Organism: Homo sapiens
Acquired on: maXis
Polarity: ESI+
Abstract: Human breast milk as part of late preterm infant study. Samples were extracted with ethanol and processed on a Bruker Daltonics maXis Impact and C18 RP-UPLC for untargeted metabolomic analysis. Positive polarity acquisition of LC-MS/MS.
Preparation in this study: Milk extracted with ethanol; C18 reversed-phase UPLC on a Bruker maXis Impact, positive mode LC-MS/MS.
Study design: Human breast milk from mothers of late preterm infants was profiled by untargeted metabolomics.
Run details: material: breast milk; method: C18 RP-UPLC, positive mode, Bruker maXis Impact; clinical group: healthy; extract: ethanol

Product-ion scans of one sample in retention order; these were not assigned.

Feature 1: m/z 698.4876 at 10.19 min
698.4862:100
115.1093:3
184.0768:3
173.1546:2

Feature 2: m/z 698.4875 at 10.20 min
698.4861:100
695.2950:2
173.1527:2
184.0713:2
365.1057:2
115.1100:1

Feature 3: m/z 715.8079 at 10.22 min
715.3104:100
716.3078:93
715.8088:85
714.4854:6

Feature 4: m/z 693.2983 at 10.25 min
693.2992:100
185.1346:40
173.1568:36
522.3940:36
521.3858:25

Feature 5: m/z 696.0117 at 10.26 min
173.1547:100
693.8012:63
693.2936:47
115.1113:45
694.3266:35

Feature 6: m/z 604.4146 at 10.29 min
604.4153:100
601.5323:4

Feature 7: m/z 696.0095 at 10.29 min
173.1519:100

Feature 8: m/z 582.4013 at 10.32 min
582.4027:100
144.0836:3
558.0251:3

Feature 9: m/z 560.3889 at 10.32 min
560.3889:100
559.5251:3
560.3076:2
559.4293:2
559.3683:2

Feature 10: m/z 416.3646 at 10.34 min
151.0755:100
416.3646:22
150.0671:20
152.0803:16
191.1061:15
122.0716:4
177.0927:4
164.0835:4
123.0808:4
192.1083:2
138.0670:2
165.0906:2
111.0437:2
135.0821:2
153.0560:1
413.3246:1
205.1208:1
149.0954:1

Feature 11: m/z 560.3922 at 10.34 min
560.3892:100
144.0785:4
89.0588:3

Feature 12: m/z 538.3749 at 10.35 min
538.3768:100
336.8038:6
426.7961:5
262.2518:3
282.2793:3
166.0909:3

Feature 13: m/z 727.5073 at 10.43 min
727.5076:100
173.1521:3
115.1092:2
559.4314:1
231.1954:1
725.4794:1

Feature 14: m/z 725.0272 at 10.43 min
173.1548:100
115.1098:48
231.1974:37
559.4351:37

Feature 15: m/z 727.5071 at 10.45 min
727.5076:100
173.1505:2
115.1114:1
559.4274:1
231.1967:1
117.0913:1

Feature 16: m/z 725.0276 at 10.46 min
173.1534:100

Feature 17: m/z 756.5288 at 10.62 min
756.5297:100
115.1109:3

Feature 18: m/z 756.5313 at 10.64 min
756.5297:100
753.3183:3
753.8163:3
752.8081:2

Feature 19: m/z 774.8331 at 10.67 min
774.8328:100
775.3331:97
774.3318:79
774.2565:5

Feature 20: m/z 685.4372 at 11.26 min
685.4348:100

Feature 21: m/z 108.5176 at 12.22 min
97.0101:100
99.9488:88
57.9367:80
101.9485:59
92.9485:49
102.9597:43
88.0063:37
90.9483:28
